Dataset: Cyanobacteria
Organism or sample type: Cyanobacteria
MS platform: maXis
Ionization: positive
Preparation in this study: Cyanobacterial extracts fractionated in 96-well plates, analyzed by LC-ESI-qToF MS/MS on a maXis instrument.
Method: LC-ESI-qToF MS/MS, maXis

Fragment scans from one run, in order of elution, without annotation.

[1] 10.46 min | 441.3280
{439.336, 100} {185.163, 84} {376.245, 83} {439.234, 82} {306.895, 81}
{438.238, 79} {371.164, 75} {275.116, 63} {226.956, 62} {332.140, 61}
{438.512, 58} {335.040, 57} {406.225, 56} {287.235, 54} {336.251, 54}
{411.674, 52} {283.172, 49} {402.927, 48}

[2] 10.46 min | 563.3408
{362.923, 100} {561.398, 87} {226.951, 76} {447.215, 69} {158.962, 58}
{535.298, 54} {294.941, 37} {561.325, 33} {548.273, 32} {448.227, 31}
{534.267, 31} {536.279, 28} {430.914, 28} {433.200, 26} {461.235, 26}
{531.293, 25} {245.123, 24} {561.583, 23}

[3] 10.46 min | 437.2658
{435.309, 100} {367.705, 97} {320.865, 96} {263.785, 68} {127.109, 67}
{300.959, 61} {184.894, 57} {304.895, 57} {267.043, 55} {280.166, 53}
{252.877, 52} {257.175, 52} {421.384, 52} {90.979, 51} {374.271, 49}
{434.180, 49} {370.967, 48} {435.287, 48}

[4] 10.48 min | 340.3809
{256.266, 100} {272.321, 80} {127.109, 76} {223.099, 76} {171.024, 71}
{338.158, 71} {338.286, 71} {190.097, 67} {270.975, 65} {183.057, 64}
{338.125, 64} {338.347, 55}

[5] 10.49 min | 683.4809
{680.479, 100} {311.301, 90} {660.888, 87} {352.835, 86} {680.449, 86}
{117.088, 81} {345.087, 79} {340.365, 77} {558.291, 77} {226.955, 76}
{289.100, 74} {440.907, 73} {446.864, 73} {653.003, 73} {454.923, 71}
{519.139, 71} {681.378, 71} {635.070, 68}

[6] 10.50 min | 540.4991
{397.293, 100} {293.135, 50} {398.300, 44} {523.432, 38} {419.272, 32}
{271.155, 31} {449.219, 29} {226.255, 28} {289.191, 26} {272.151, 26}
{133.083, 25} {155.069, 25} {524.434, 24} {258.981, 24} {291.228, 24}
{122.070, 23} {186.085, 23} {405.912, 23}

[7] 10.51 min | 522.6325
{270.311, 100} {184.890, 73} {519.320, 69} {456.852, 65} {397.287, 57}
{133.982, 55} {268.848, 54} {320.871, 46} {250.259, 45} {272.153, 45}
{457.303, 44} {282.319, 43} {282.285, 42} {353.212, 40} {520.571, 40}
{261.234, 39} {347.261, 39} {388.874, 38}

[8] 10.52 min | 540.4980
{397.295, 100} {271.152, 46} {398.302, 41} {129.988, 30} {538.594, 30}
{523.435, 28} {524.426, 26} {419.276, 25} {139.072, 21} {507.306, 20}
{147.084, 19} {470.262, 19} {141.052, 18} {438.466, 18} {399.324, 17}
{177.115, 17} {142.061, 16} {221.139, 15}

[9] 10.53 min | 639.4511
{283.262, 100} {233.940, 36} {387.252, 36} {569.307, 36} {573.416, 32}
{226.952, 30} {569.373, 29} {434.894, 29} {569.031, 29} {430.915, 28}
{619.436, 28} {227.954, 28} {401.957, 28} {199.091, 27} {303.240, 27}
{397.310, 27} {311.299, 26} {192.191, 25}

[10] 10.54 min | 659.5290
{591.497, 100} {592.507, 33} {657.365, 30} {525.293, 16} {226.954, 15}
{657.445, 12} {121.080, 12} {367.854, 11} {657.594, 11} {248.110, 11}
{301.218, 11} {595.398, 11} {268.959, 10} {657.532, 10} {149.096, 10}
{655.483, 10} {184.897, 10} {391.871, 10}

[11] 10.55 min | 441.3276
{439.339, 100} {438.239, 67} {371.164, 62} {315.155, 54} {313.944, 48}
{289.165, 46} {367.053, 46} {226.949, 45} {439.204, 42} {336.386, 41}
{316.159, 41} {399.231, 38} {304.961, 37} {439.220, 37} {238.224, 37}
{264.073, 37} {439.286, 36} {406.215, 35}

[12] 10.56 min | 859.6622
{441.297, 100} {442.302, 41} {443.300, 10} {226.953, 5} {444.307, 4}
{315.158, 3} {158.961, 3} {841.662, 3} {728.887, 2} {315.185, 2}
{621.727, 2} {407.136, 2} {169.122, 2} {203.070, 2}

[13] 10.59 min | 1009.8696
{441.297, 100} {442.301, 40} {591.492, 23} {226.951, 20} {362.925, 14}
{592.499, 13} {821.604, 10} {443.307, 10} {430.917, 8} {492.004, 8}
{543.393, 8} {495.289, 8} {588.491, 8} {593.498, 7} {332.187, 7}
{479.169, 7} {503.204, 7} {912.637, 7}

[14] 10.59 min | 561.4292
{559.424, 100} {127.040, 35} {476.328, 32} {513.871, 28} {358.992, 28}
{526.337, 28} {558.864, 27} {203.064, 26} {558.381, 26} {558.536, 26}
{491.302, 25} {391.127, 25} {529.319, 25} {558.432, 25} {559.354, 24}
{270.316, 24} {252.262, 23} {503.807, 23}

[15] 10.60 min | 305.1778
{303.104, 100} {259.091, 43} {145.843, 43} {302.125, 39} {303.192, 37}
{227.064, 34} {263.149, 32} {294.017, 30} {173.105, 29} {231.963, 28}

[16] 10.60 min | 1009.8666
{441.298, 100} {442.302, 36} {591.492, 27} {226.950, 20} {430.919, 12}
{294.939, 11} {963.817, 10} {535.258, 8} {693.450, 7} {733.321, 7}
{215.129, 7} {538.635, 7} {592.494, 7} {928.287, 7} {261.950, 7}
{621.053, 7} {687.463, 7} {229.949, 7}

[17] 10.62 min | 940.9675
{522.596, 100} {523.600, 48} {226.952, 29} {441.304, 21} {430.917, 19}
{256.965, 13} {521.412, 12} {664.866, 11} {630.196, 10} {591.508, 10}
{363.934, 10} {327.064, 10} {357.192, 10} {421.173, 9} {821.634, 9}
{84.075, 9} {398.883, 9} {296.956, 9}

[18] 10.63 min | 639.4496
{574.271, 100} {283.267, 97} {569.311, 94} {637.299, 88} {226.949, 85}
{366.936, 83} {524.386, 83} {130.159, 78} {455.328, 78} {577.399, 78}
{345.193, 77} {342.348, 75} {439.126, 74} {317.161, 71} {255.231, 69}
{551.435, 69} {624.535, 69} {201.104, 68}

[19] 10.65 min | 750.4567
{709.382, 100} {711.380, 45} {710.385, 40} {712.384, 16} {693.352, 3}
{695.360, 3} {713.381, 2}

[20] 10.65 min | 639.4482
{283.265, 100} {569.314, 86} {637.403, 66} {637.450, 64} {121.067, 56}
{636.829, 52} {207.040, 51} {107.971, 47} {213.085, 47} {226.964, 47}
{301.162, 47} {594.984, 47} {439.194, 46} {529.320, 45} {437.177, 44}
{256.248, 44} {391.179, 42} {265.966, 41}

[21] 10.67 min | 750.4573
{709.380, 100} {710.384, 45} {711.379, 40} {712.381, 18} {693.346, 3}
{713.387, 3} {695.349, 3} {694.353, 2}

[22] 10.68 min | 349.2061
{347.171, 100} {346.309, 41} {222.125, 39} {346.114, 39} {142.118, 35}
{218.177, 35} {123.114, 33} {347.130, 25}

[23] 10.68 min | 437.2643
{184.890, 100} {435.300, 57} {435.380, 54} {375.268, 50} {434.296, 50}
{386.141, 43} {287.152, 41} {317.108, 39} {288.915, 37} {321.860, 37}
{379.177, 37} {435.224, 37} {279.182, 36} {328.073, 36} {252.873, 33}
{265.074, 33} {242.287, 32} {371.168, 32}

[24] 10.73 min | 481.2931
{441.298, 100} {442.302, 38} {443.301, 10} {175.950, 8} {473.831, 7}
{188.103, 7} {479.259, 7} {284.353, 7} {359.140, 7} {395.127, 7}
{207.031, 6} {231.004, 6} {195.121, 6} {294.185, 6} {477.303, 6}
{478.464, 6} {410.493, 6} {329.780, 6}

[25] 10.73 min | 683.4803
{430.904, 100} {261.148, 96} {501.381, 93} {681.939, 91} {270.247, 84}
{680.516, 84} {329.249, 82} {681.464, 82} {620.543, 77} {229.160, 75}
{305.153, 75} {501.340, 74} {614.345, 74} {668.643, 72} {247.197, 70}
{271.974, 70} {616.628, 70} {679.721, 70}

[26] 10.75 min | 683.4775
{226.956, 100} {681.476, 71} {681.423, 66} {680.506, 54} {268.160, 52}
{264.170, 45} {186.118, 43} {193.108, 43} {139.046, 39} {269.240, 37}
{327.154, 36} {550.061, 36} {255.153, 35} {617.507, 34} {287.121, 34}
{407.124, 34} {481.891, 33} {122.096, 32}

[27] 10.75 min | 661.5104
{591.488, 100} {592.496, 85} {252.879, 33} {383.252, 24} {447.909, 24}
{659.485, 23} {417.273, 21} {243.086, 21} {380.460, 20} {557.305, 19}
{434.923, 19} {552.252, 19} {597.363, 19} {300.205, 18} {657.354, 18}
{309.201, 17} {333.193, 17} {265.964, 17}

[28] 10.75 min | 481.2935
{441.296, 100} {442.298, 48} {443.304, 14} {478.798, 11} {226.952, 11}
{479.346, 11} {422.427, 9} {220.048, 8} {260.126, 8} {479.376, 8}
{439.283, 8} {209.037, 8} {303.919, 8} {353.190, 7} {479.295, 7}
{438.808, 7} {464.519, 7} {315.152, 7}

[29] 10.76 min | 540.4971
{397.291, 100} {271.150, 72} {347.182, 58} {278.709, 48} {537.416, 38}
{294.942, 37} {285.291, 36} {469.249, 36} {507.812, 35} {362.928, 34}
{538.339, 30} {200.951, 30} {226.947, 30} {336.924, 30} {158.966, 29}
{477.319, 29} {538.510, 29} {135.005, 28}

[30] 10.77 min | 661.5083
{591.496, 100} {592.499, 50} {658.375, 32} {243.941, 30} {525.287, 24}
{304.266, 23} {593.506, 22} {222.159, 21} {659.373, 20} {575.335, 18}
{524.835, 17} {225.105, 14} {156.174, 14} {226.954, 14} {407.414, 14}
{627.014, 14} {658.535, 14} {388.868, 14}

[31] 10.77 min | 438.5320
{236.986, 100} {214.256, 78} {435.286, 73} {306.911, 70} {371.165, 70}
{242.294, 69} {113.128, 67} {111.116, 66} {165.015, 66} {335.027, 66}
{387.402, 61} {249.873, 58} {346.673, 58} {369.184, 58} {436.025, 58}
{116.079, 55} {302.981, 55} {377.265, 55}

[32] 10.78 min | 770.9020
{226.951, 100} {566.891, 51} {362.929, 49} {430.913, 43} {158.963, 33}
{498.906, 20} {767.567, 14} {768.730, 13} {634.870, 12} {549.031, 12}
{398.284, 11} {524.806, 11} {265.952, 10} {351.216, 10} {270.967, 10}
{418.218, 9} {109.062, 9} {321.871, 9}

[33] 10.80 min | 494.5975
{455.311, 100} {226.952, 84} {362.927, 44} {456.317, 42} {158.962, 35}
{213.042, 32} {209.115, 30} {411.207, 30} {489.770, 30} {408.794, 30}
{377.196, 29} {356.239, 28} {226.981, 28} {492.288, 28} {384.213, 27}
{323.745, 27} {491.300, 27} {301.811, 26}

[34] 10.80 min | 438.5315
{214.251, 100} {197.195, 51} {170.090, 47} {256.233, 47} {249.062, 44}
{372.176, 42} {244.025, 42} {303.896, 42} {391.341, 42} {149.019, 41}
{368.260, 40} {177.119, 39} {242.284, 39} {357.156, 39} {415.889, 38}
{271.315, 37} {420.439, 37} {393.213, 36}

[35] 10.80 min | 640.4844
{226.952, 100} {569.316, 59} {570.325, 59} {430.915, 57} {199.179, 49}
{255.224, 47} {498.902, 47} {442.892, 44} {575.856, 43} {108.077, 42}
{301.145, 42} {505.905, 42} {554.984, 41} {315.194, 40} {552.357, 40}
{216.926, 39} {638.005, 39} {638.286, 39}

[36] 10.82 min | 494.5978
{226.951, 100} {455.313, 85} {456.323, 25} {270.313, 16} {187.097, 16}
{430.904, 14} {158.966, 13} {242.280, 13} {455.113, 13} {492.543, 13}
{362.924, 13} {207.103, 12} {340.824, 12} {491.296, 11} {176.063, 11}
{357.140, 11} {399.400, 11} {341.108, 10}

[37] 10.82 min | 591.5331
{589.441, 100} {525.284, 86} {173.083, 83} {252.873, 64} {388.846, 59}
{253.883, 54} {524.377, 52} {421.175, 47} {489.355, 45} {518.179, 44}
{457.853, 42} {184.890, 41} {165.012, 40} {337.142, 40} {251.183, 38}
{265.952, 38} {308.265, 38} {332.863, 38}

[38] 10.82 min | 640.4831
{569.315, 100} {617.408, 87} {283.261, 82} {567.888, 78} {243.115, 69}
{162.907, 65} {286.205, 64} {510.867, 64} {638.333, 64} {284.265, 62}
{228.955, 61} {280.897, 61} {536.808, 61} {613.661, 60} {112.117, 57}
{122.095, 57} {127.074, 57} {638.473, 57}

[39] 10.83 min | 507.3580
{441.299, 100} {442.296, 62} {437.237, 56} {437.097, 36} {297.186, 35}
{234.907, 35} {496.322, 34} {400.232, 33} {133.088, 32} {417.729, 32}
{243.115, 30} {504.392, 29} {504.332, 28} {141.091, 27} {362.925, 27}
{439.158, 27} {294.936, 27} {464.460, 27}

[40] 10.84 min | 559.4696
{226.949, 100} {557.430, 58} {557.482, 58} {193.150, 47} {357.141, 45}
{435.314, 45} {556.394, 42} {557.323, 42} {433.285, 41} {143.066, 40}
{158.965, 40} {389.087, 40} {455.320, 40} {522.278, 39} {371.167, 39}
{376.226, 38} {395.361, 38} {130.156, 36}

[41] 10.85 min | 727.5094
{472.254, 100} {592.493, 86} {226.951, 79} {591.495, 78} {685.429, 71}
{725.591, 60} {725.430, 53} {681.741, 49} {563.349, 45} {217.112, 43}
{477.333, 43} {179.105, 42} {228.951, 40} {590.831, 40} {609.551, 40}
{682.369, 40} {321.863, 39} {658.383, 39}

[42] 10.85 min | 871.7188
{441.294, 100} {455.314, 66} {442.299, 41} {771.569, 28} {226.952, 24}
{456.319, 19} {438.502, 17} {362.926, 15} {439.506, 13} {772.576, 12}
{566.889, 12} {457.316, 12} {585.435, 11} {697.481, 10} {375.246, 10}
{657.469, 10} {270.990, 10} {251.131, 9}

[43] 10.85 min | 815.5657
{362.920, 100} {150.165, 61} {302.208, 61} {113.128, 56} {232.097, 55}
{456.832, 55} {363.171, 54} {136.108, 52} {352.185, 52} {485.396, 52}
{610.908, 52} {394.958, 51} {476.937, 51} {539.148, 51} {599.258, 51}
{705.312, 51} {748.493, 51} {166.126, 50}

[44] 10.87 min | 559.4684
{557.580, 100} {557.473, 81} {227.007, 70} {96.113, 51} {551.526, 40}
{117.915, 35} {378.045, 34} {455.421, 34} {284.979, 32} {293.207, 32}
{417.427, 32} {421.340, 31} {337.345, 31} {434.905, 30} {540.680, 30}
{214.082, 29} {130.020, 29} {138.133, 29}

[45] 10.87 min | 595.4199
{525.408, 100} {227.009, 41} {592.646, 32} {159.010, 30} {133.017, 27}
{526.420, 27} {353.003, 26} {593.875, 24} {173.120, 24} {247.200, 24}
{457.045, 24} {211.035, 23} {593.018, 23} {114.081, 23} {408.059, 23}
{457.470, 23} {551.334, 23} {592.518, 23}

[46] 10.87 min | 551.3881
{548.612, 100} {151.120, 94} {482.383, 94} {548.728, 91} {549.651, 91}
{503.371, 88} {481.382, 87} {209.168, 83} {549.471, 78} {283.288, 72}
{498.582, 72} {239.282, 70} {375.283, 70} {134.130, 67} {492.662, 65}
{493.476, 65} {497.316, 64} {537.607, 62}

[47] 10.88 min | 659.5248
{591.641, 100} {657.519, 72} {304.345, 51} {592.635, 51} {252.934, 49}
{613.607, 45} {303.334, 40} {657.661, 36} {227.266, 35} {335.364, 35}
{446.293, 32} {337.008, 31} {201.217, 30} {204.130, 29} {205.161, 29}
{242.259, 29} {290.292, 29} {595.520, 29}

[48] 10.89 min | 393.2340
{227.062, 100} {116.111, 73} {324.258, 59} {358.400, 54} {391.438, 52}
{391.339, 46} {189.177, 41} {353.339, 39} {273.281, 37} {390.437, 37}
{323.298, 36}

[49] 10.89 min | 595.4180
{525.538, 100} {538.849, 49} {461.653, 43} {461.181, 38} {171.157, 37}
{566.602, 34} {431.120, 34} {181.185, 33} {509.527, 32} {511.424, 32}
{363.099, 31} {593.657, 31} {257.086, 30} {374.028, 30} {592.578, 30}
{379.263, 28} {506.807, 28} {593.838, 28}

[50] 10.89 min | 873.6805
{455.531, 100} {441.509, 79} {872.081, 45} {438.712, 36} {456.535, 29}
{439.719, 25} {442.516, 20} {771.942, 18} {227.058, 17} {443.522, 16}
{457.534, 15} {772.957, 15} {431.117, 12} {769.918, 10} {266.092, 10}
{487.475, 9} {159.041, 9} {133.062, 9}

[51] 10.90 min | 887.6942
{455.530, 100} {456.536, 38} {457.537, 16} {227.063, 12} {457.482, 10}
{886.006, 8} {244.068, 8} {613.523, 7} {130.058, 7} {327.330, 7}
{884.966, 7} {159.038, 7} {161.172, 7} {675.835, 7} {272.108, 7}
{454.723, 7} {628.777, 6} {399.413, 6}

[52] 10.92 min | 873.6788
{441.509, 100} {455.531, 82} {438.714, 49} {442.512, 26} {456.533, 22}
{227.062, 22} {872.072, 21} {439.723, 20} {772.950, 16} {771.946, 15}
{605.568, 12} {463.484, 12} {291.334, 11} {443.510, 11} {770.938, 11}
{657.795, 10} {471.341, 10} {461.469, 9}

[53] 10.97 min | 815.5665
{227.062, 100} {441.524, 63} {449.422, 63} {431.124, 59} {191.237, 55}
{615.686, 55} {522.846, 53} {680.129, 53} {399.407, 51} {529.571, 50}
{812.138, 50} {260.224, 49} {791.218, 48} {813.883, 48} {150.199, 47}
{222.082, 45} {489.122, 45} {521.554, 45}

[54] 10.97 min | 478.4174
{441.511, 100} {475.515, 94} {187.149, 62} {476.551, 62} {209.142, 60}
{244.075, 60} {476.024, 59} {476.540, 56} {291.323, 54} {476.365, 54}
{151.110, 51} {226.225, 51} {294.324, 48} {289.268, 47} {149.098, 46}
{164.053, 46} {266.240, 46} {131.146, 43}

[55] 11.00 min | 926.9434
{494.804, 100} {495.808, 61} {227.060, 24} {496.806, 17} {923.465, 14}
{363.099, 13} {363.389, 11} {594.578, 11} {205.211, 11} {406.050, 11}
{544.609, 11} {353.082, 10} {441.512, 10} {445.531, 10} {507.561, 10}
{510.801, 10} {271.109, 10} {431.166, 10}

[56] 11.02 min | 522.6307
{455.533, 100} {456.540, 68} {486.031, 34} {453.439, 32} {186.116, 30}
{486.523, 29} {520.828, 29} {521.082, 29} {520.664, 27} {276.288, 26}
{519.432, 25} {321.016, 24} {370.075, 24} {519.600, 24} {389.146, 23}
{457.496, 23} {177.196, 23} {441.507, 23}

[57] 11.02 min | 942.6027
{227.060, 100} {940.142, 81} {159.040, 76} {511.803, 76} {558.491, 68}
{266.101, 67} {495.797, 65} {508.830, 64} {441.509, 60} {363.095, 59}
{854.953, 59} {585.534, 56} {635.186, 54} {522.847, 53} {644.566, 51}
{671.755, 51} {924.970, 49} {560.564, 47}

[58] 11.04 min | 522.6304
{455.536, 100} {184.977, 92} {503.544, 81} {177.199, 72} {353.261, 62}
{459.200, 56} {486.026, 55} {461.464, 54} {497.481, 54} {389.037, 51}
{492.490, 51} {507.673, 49} {484.663, 48} {252.998, 47} {351.351, 47}
{386.383, 47} {520.650, 47} {327.050, 45}

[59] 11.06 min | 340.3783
{171.114, 100} {102.137, 83} {273.252, 83} {133.150, 78} {299.044, 78}
{187.130, 75} {295.294, 75} {327.358, 75} {207.217, 72} {135.067, 67}
{283.186, 67} {121.145, 62} {243.294, 62} {243.229, 60} {297.147, 60}
{338.314, 52} {273.111, 43}

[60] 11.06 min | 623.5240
{565.713, 100} {621.715, 64} {621.780, 55} {566.721, 38} {167.196, 36}
{217.021, 36} {519.609, 35} {337.309, 34} {621.209, 34} {620.699, 33}
{122.146, 32} {344.376, 32} {565.764, 32} {168.204, 31} {227.061, 31}
{111.100, 30} {349.377, 30} {351.184, 29}

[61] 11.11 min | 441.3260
{438.715, 100} {439.720, 64} {438.446, 14} {421.483, 8} {439.529, 8}
{237.118, 7} {374.002, 6} {422.918, 6} {198.065, 6} {372.341, 6}
{316.310, 6} {303.148, 5} {261.014, 5} {438.996, 5} {247.234, 5}
{327.356, 5} {371.342, 5}

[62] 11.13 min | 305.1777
{303.285, 100} {303.253, 76} {155.203, 46} {235.160, 42} {248.171, 41}
{303.099, 39} {163.032, 36} {257.217, 36}

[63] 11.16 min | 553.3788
{497.517, 100} {551.619, 84} {498.523, 42} {442.435, 16} {441.432, 15}
{551.747, 11} {550.895, 11} {53.924, 7} {266.090, 7} {170.179, 7}
{478.538, 7} {171.144, 6} {387.412, 6} {130.046, 6} {272.302, 6}
{287.297, 6} {419.132, 6} {482.489, 6}

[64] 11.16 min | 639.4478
{569.589, 100} {637.752, 81} {229.068, 68} {266.087, 56} {295.078, 53}
{312.081, 47} {447.447, 47} {451.461, 43} {532.491, 42} {106.116, 41}
{156.147, 41} {337.093, 41} {130.049, 40} {184.974, 40} {233.086, 40}
{542.482, 40} {108.129, 39} {637.693, 39}

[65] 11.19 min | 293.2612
{160.210, 100} {159.041, 54} {227.058, 34} {190.153, 12} {291.334, 11}
{98.108, 11} {159.068, 11} {70.933, 9} {91.021, 9} {99.114, 9}
{228.060, 8} {291.290, 8}

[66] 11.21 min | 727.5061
{725.892, 100} {685.760, 65} {227.061, 61} {373.452, 57} {698.259, 57}
{725.800, 56} {352.094, 55} {311.343, 53} {150.198, 52} {686.756, 52}
{374.460, 51} {513.550, 50} {247.253, 48} {454.392, 47} {152.161, 45}
{312.345, 45} {359.388, 45} {382.296, 45}

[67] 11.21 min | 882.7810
{441.501, 100} {145.190, 98} {227.061, 92} {815.893, 91} {431.130, 73}
{577.752, 61} {721.934, 52} {455.529, 50} {880.116, 47} {159.038, 45}
{317.331, 44} {487.163, 44} {543.210, 44} {365.116, 43} {861.284, 43}
{442.505, 42} {866.102, 41} {867.103, 41}

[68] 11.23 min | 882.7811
{145.192, 100} {577.745, 63} {866.115, 40} {506.650, 25} {227.062, 24}
{867.122, 22} {469.552, 20} {816.897, 19} {567.156, 18} {363.103, 18}
{493.652, 17} {815.895, 15} {455.532, 15} {494.793, 14} {649.831, 14}
{478.939, 14} {266.091, 13} {591.538, 13}

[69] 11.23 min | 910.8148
{494.805, 100} {227.061, 46} {495.803, 39} {499.127, 16} {703.200, 16}
{808.760, 15} {522.481, 12} {245.223, 11} {636.549, 11} {792.074, 11}
{895.042, 11} {122.153, 10} {141.079, 10} {457.074, 10} {558.488, 9}
{563.660, 9} {145.191, 9} {341.185, 9}

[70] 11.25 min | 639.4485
{637.774, 100} {606.734, 85} {635.751, 81} {570.172, 77} {117.150, 75}
{432.126, 72} {214.253, 69} {227.060, 69} {637.854, 69} {573.614, 68}
{631.722, 64} {133.054, 63} {552.544, 63} {555.097, 63} {159.039, 61}
{434.131, 61} {553.588, 61} {569.578, 61}

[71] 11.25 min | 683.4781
{617.805, 100} {159.039, 89} {618.820, 89} {351.333, 83} {664.116, 79}
{227.064, 77} {331.344, 66} {325.336, 65} {602.481, 65} {239.198, 62}
{337.010, 62} {433.500, 57} {598.686, 57} {173.142, 56} {140.170, 55}
{243.229, 55} {508.046, 54} {555.702, 54}

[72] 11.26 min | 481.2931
{441.509, 100} {442.519, 40} {267.281, 33} {118.020, 32} {479.475, 30}
{95.128, 27} {478.543, 25} {144.999, 23} {443.219, 21} {478.504, 20}
{479.511, 20} {479.438, 18} {479.671, 16}

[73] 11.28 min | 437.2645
{434.497, 100} {435.421, 62} {371.340, 48} {301.117, 43} {323.013, 43}
{321.028, 42} {184.984, 39} {135.068, 39} {198.077, 39} {165.064, 36}
{233.999, 35} {251.254, 35} {394.157, 34} {177.207, 33} {335.014, 33}
{299.203, 32} {362.444, 32} {434.188, 32}

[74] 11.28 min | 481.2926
{441.510, 100} {479.484, 35} {227.063, 33} {478.556, 27} {442.499, 26}
{479.577, 26} {478.520, 22} {232.240, 21} {276.288, 19} {290.318, 19}
{281.306, 18} {417.467, 18} {207.091, 18} {322.330, 17} {337.284, 17}
{122.116, 17} {478.682, 17} {346.192, 16}
